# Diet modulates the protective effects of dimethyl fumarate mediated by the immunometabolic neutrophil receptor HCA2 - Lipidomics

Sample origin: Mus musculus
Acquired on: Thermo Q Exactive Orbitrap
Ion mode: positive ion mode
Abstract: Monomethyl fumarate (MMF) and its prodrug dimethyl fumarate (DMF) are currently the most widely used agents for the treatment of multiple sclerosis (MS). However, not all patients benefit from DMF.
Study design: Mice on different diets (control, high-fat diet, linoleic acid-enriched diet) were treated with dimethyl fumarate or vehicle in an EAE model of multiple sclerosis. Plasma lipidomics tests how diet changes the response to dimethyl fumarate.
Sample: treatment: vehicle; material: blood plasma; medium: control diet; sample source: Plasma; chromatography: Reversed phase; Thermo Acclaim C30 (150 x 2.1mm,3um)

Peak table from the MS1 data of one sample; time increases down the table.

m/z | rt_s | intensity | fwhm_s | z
984.624 | 297 | 2.7e5 | 36 | -
1171.488 | 297 | 2.3e5 | 20 | -
993.639 | 297 | 2.3e5 | 8 | -
604.432 | 299 | 1.4e6 | 8 | 1
1011.611 | 299 | 1.3e6 | 8 | 1
1006.659 | 299 | 1.1e6 | 7 | 1
336.324 | 299 | 5.2e5 | 10 | -
783.095 | 299 | 4.6e5 | 16 | -
1027.588 | 299 | 4.2e5 | 7 | -
893.566 | 299 | 4.0e5 | 10 | -
814.558 | 299 | 3.9e5 | 21 | -
637.463 | 299 | 3.5e5 | 26 | -
791.701 | 299 | 3.0e5 | 15 | -
1000.641 | 299 | 2.9e5 | 23 | -
792.302 | 299 | 2.8e5 | 17 | -
862.743 | 299 | 2.6e5 | 32 | -
849.144 | 299 | 2.6e5 | 40 | -
918.591 | 299 | 2.6e5 | 14 | -
809.310 | 299 | 2.3e5 | 32 | -
827.322 | 301 | 3.4e5 | 18 | -
738.506 | 301 | 2.9e5 | 25 | 3
999.574 | 302 | 7.9e5 | 6 | 1
1069.188 | 302 | 4.3e5 | 19 | -
946.353 | 302 | 4.3e5 | 30 | -
800.705 | 302 | 3.8e5 | 23 | -
831.736 | 302 | 3.8e5 | 9 | -
827.120 | 302 | 3.6e5 | 32 | -
836.126 | 302 | 3.5e5 | 32 | -
809.711 | 302 | 3.5e5 | 32 | -
1001.384 | 302 | 3.4e5 | 28 | -
1067.561 | 302 | 3.3e5 | 6 | -
756.680 | 302 | 3.3e5 | 18 | -
840.741 | 302 | 3.2e5 | 32 | -
723.829 | 302 | 3.2e5 | 25 | 3
791.900 | 302 | 3.2e5 | 35 | -
765.485 | 302 | 3.1e5 | 25 | -
818.316 | 302 | 3.0e5 | 25 | -
783.496 | 302 | 3.0e5 | 33 | -
818.718 | 302 | 2.9e5 | 22 | -
783.297 | 302 | 2.9e5 | 25 | -
792.101 | 302 | 2.9e5 | 31 | -
511.374 | 302 | 2.8e5 | 10 | -
832.139 | 302 | 2.8e5 | 9 | -
774.290 | 302 | 2.7e5 | 22 | -
957.105 | 302 | 2.7e5 | 36 | -
809.913 | 302 | 2.7e5 | 27 | -
941.346 | 302 | 2.7e5 | 27 | -
930.838 | 302 | 2.7e5 | 17 | -
1068.429 | 302 | 2.7e5 | 25 | -
920.084 | 302 | 2.5e5 | 14 | -
801.107 | 302 | 2.4e5 | 20 | -
857.748 | 302 | 2.3e5 | 31 | -
946.103 | 302 | 2.3e5 | 15 | -
709.155 | 304 | 2.7e5 | 18 | 3
1013.149 | 312 | 7.2e5 | 35 | -
1024.405 | 312 | 6.5e5 | 10 | -
988.678 | 312 | 5.6e5 | 10 | 2
1035.413 | 312 | 5.5e5 | 12 | -
1035.162 | 312 | 5.5e5 | 30 | -
990.634 | 312 | 5.3e5 | 13 | -
886.560 | 312 | 5.0e5 | 7 | -
897.564 | 312 | 4.9e5 | 10 | -
1045.918 | 312 | 4.6e5 | 10 | -
908.573 | 312 | 4.2e5 | 10 | -
943.362 | 312 | 4.1e5 | 10 | -
1068.937 | 312 | 4.1e5 | 15 | 2
1046.167 | 312 | 4.0e5 | 27 | -
1010.690 | 312 | 4.0e5 | 15 | 2
932.105 | 312 | 4.0e5 | 10 | -
849.546 | 312 | 3.9e5 | 35 | -
1015.656 | 312 | 3.9e5 | 10 | -
1000.983 | 312 | 3.8e5 | 10 | -
1057.176 | 312 | 3.6e5 | 10 | -
1068.180 | 312 | 3.5e5 | 17 | 2
1138.723 | 312 | 3.4e5 | 10 | -
971.296 | 312 | 3.3e5 | 27 | 3
930.336 | 312 | 3.0e5 | 17 | -
954.369 | 312 | 3.0e5 | 5 | -
774.490 | 312 | 3.0e5 | 27 | -
1030.332 | 312 | 3.0e5 | 9 | -
952.353 | 312 | 3.0e5 | 23 | -
749.694 | 312 | 2.9e5 | 13 | -
919.077 | 312 | 2.7e5 | 7 | -
864.544 | 312 | 2.7e5 | 26 | -
985.971 | 312 | 2.6e5 | 7 | 3
954.116 | 312 | 2.5e5 | 23 | -
876.060 | 312 | 2.4e5 | 20 | -
897.315 | 312 | 2.4e5 | 30 | 2
920.846 | 312 | 2.4e5 | 13 | -
886.308 | 312 | 2.3e5 | 20 | 2
939.594 | 313 | 5.6e6 | 8 | 1
955.567 | 313 | 5.0e6 | 8 | 1
966.667 | 313 | 3.9e5 | 12 | 2
1056.922 | 313 | 2.8e5 | 32 | 2
740.889 | 313 | 2.4e5 | 20 | -
566.417 | 324 | 5.8e5 | 14 | -
538.422 | 326 | 3.2e6 | 12 | 1
564.438 | 326 | 6.0e5 | 14 | -
560.404 | 326 | 5.3e5 | 9 | -
855.311 | 327 | 2.3e6 | 45 | 2
844.305 | 327 | 2.2e6 | 52 | -
844.054 | 327 | 1.9e6 | 49 | -
833.047 | 327 | 1.8e6 | 52 | -
866.318 | 327 | 1.8e6 | 49 | 2
959.124 | 327 | 1.7e6 | 28 | -
855.060 | 327 | 1.6e6 | 44 | -
866.067 | 327 | 1.5e6 | 38 | 2
877.325 | 327 | 1.5e6 | 46 | 2
1003.149 | 327 | 1.4e6 | 23 | -
936.608 | 327 | 1.4e6 | 31 | -
947.110 | 327 | 1.4e6 | 25 | 2
958.116 | 327 | 1.3e6 | 25 | -
877.073 | 327 | 1.3e6 | 43 | -
991.136 | 327 | 1.3e6 | 17 | 2
799.775 | 327 | 1.2e6 | 28 | -
946.858 | 327 | 1.2e6 | 25 | 2
957.866 | 327 | 1.2e6 | 26 | 2
1002.141 | 327 | 1.1e6 | 22 | -
925.097 | 327 | 1.1e6 | 31 | -
968.872 | 327 | 1.1e6 | 23 | 2
1060.355 | 327 | 1.1e6 | 23 | -
810.781 | 327 | 1.1e6 | 34 | -
1024.911 | 327 | 1.1e6 | 19 | 2
888.079 | 327 | 1.0e6 | 37 | -
821.788 | 327 | 9.9e5 | 34 | -
924.846 | 327 | 9.9e5 | 28 | 2
843.801 | 327 | 9.9e5 | 22 | -
899.336 | 327 | 9.9e5 | 40 | -
1013.653 | 327 | 9.8e5 | 19 | 2
935.852 | 327 | 9.6e5 | 26 | 2
990.885 | 327 | 9.5e5 | 22 | 2
979.878 | 327 | 9.4e5 | 22 | 2
888.834 | 327 | 9.1e5 | 49 | -
1012.898 | 327 | 9.0e5 | 12 | 2
1045.345 | 327 | 9.0e5 | 23 | 3
832.794 | 327 | 9.0e5 | 31 | -
810.531 | 327 | 8.8e5 | 35 | -
854.807 | 327 | 8.7e5 | 28 | -
914.091 | 327 | 8.6e5 | 35 | -
1047.174 | 327 | 8.0e5 | 15 | -
1024.154 | 327 | 7.9e5 | 22 | 2
979.628 | 327 | 7.8e5 | 29 | 2
1035.918 | 327 | 7.8e5 | 20 | 2
821.536 | 327 | 7.7e5 | 28 | -
1001.893 | 327 | 7.7e5 | 25 | 2
968.622 | 327 | 7.6e5 | 25 | 2
854.562 | 327 | 7.4e5 | 79 | -
935.601 | 327 | 7.4e5 | 31 | -
992.981 | 327 | 7.3e5 | 25 | -
1035.666 | 327 | 7.2e5 | 18 | 2
1023.905 | 327 | 7.1e5 | 18 | -
946.608 | 327 | 7.1e5 | 38 | -
865.814 | 327 | 7.1e5 | 27 | -
910.344 | 327 | 7.1e5 | 46 | -
899.086 | 327 | 7.0e5 | 46 | -
902.832 | 327 | 7.0e5 | 28 | -
788.518 | 327 | 6.7e5 | 33 | -
876.820 | 327 | 6.5e5 | 28 | -
832.543 | 327 | 6.3e5 | 38 | -
1022.333 | 327 | 6.3e5 | 74 | -
865.561 | 327 | 6.0e5 | 31 | -
1012.648 | 327 | 5.9e5 | 6 | -
924.594 | 327 | 5.9e5 | 38 | -
876.568 | 327 | 5.8e5 | 27 | -
1080.699 | 327 | 5.6e5 | 55 | -
1046.925 | 327 | 5.6e5 | 24 | 2
963.299 | 327 | 5.6e5 | 28 | -
891.826 | 327 | 5.3e5 | 33 | 2
891.573 | 327 | 5.3e5 | 26 | -
911.100 | 327 | 5.2e5 | 29 | -
843.551 | 327 | 5.2e5 | 50 | -
1058.182 | 327 | 5.2e5 | 14 | -
1034.911 | 327 | 5.0e5 | 20 | -
1168.750 | 327 | 4.9e5 | 29 | -
840.048 | 327 | 4.8e5 | 49 | -
902.580 | 327 | 4.8e5 | 68 | 2
1089.703 | 327 | 4.7e5 | 16 | -
1094.699 | 327 | 4.7e5 | 12 | -
977.972 | 327 | 4.7e5 | 19 | 3
1139.399 | 327 | 4.7e5 | 31 | -
887.826 | 327 | 4.6e5 | 27 | -
1074.696 | 327 | 4.6e5 | 17 | 3
887.575 | 327 | 4.6e5 | 25 | -
1124.724 | 327 | 4.5e5 | 56 | -
952.619 | 327 | 4.5e5 | 26 | -
793.525 | 327 | 4.5e5 | 57 | -
932.357 | 327 | 4.4e5 | 45 | -
848.303 | 327 | 4.4e5 | 6 | -
912.595 | 327 | 4.3e5 | 13 | 3
1007.322 | 327 | 4.3e5 | 20 | 3
1006.647 | 327 | 4.3e5 | 18 | -
1183.425 | 327 | 4.2e5 | 26 | -
931.599 | 327 | 4.1e5 | 9 | -
920.594 | 327 | 4.0e5 | 9 | 2
1242.798 | 327 | 3.9e5 | 16 | -
1057.931 | 327 | 3.8e5 | 12 | 2
909.586 | 327 | 3.8e5 | 14 | 2
1169.085 | 327 | 3.8e5 | 13 | -
837.296 | 327 | 3.8e5 | 18 | -
883.578 | 327 | 3.7e5 | 20 | -
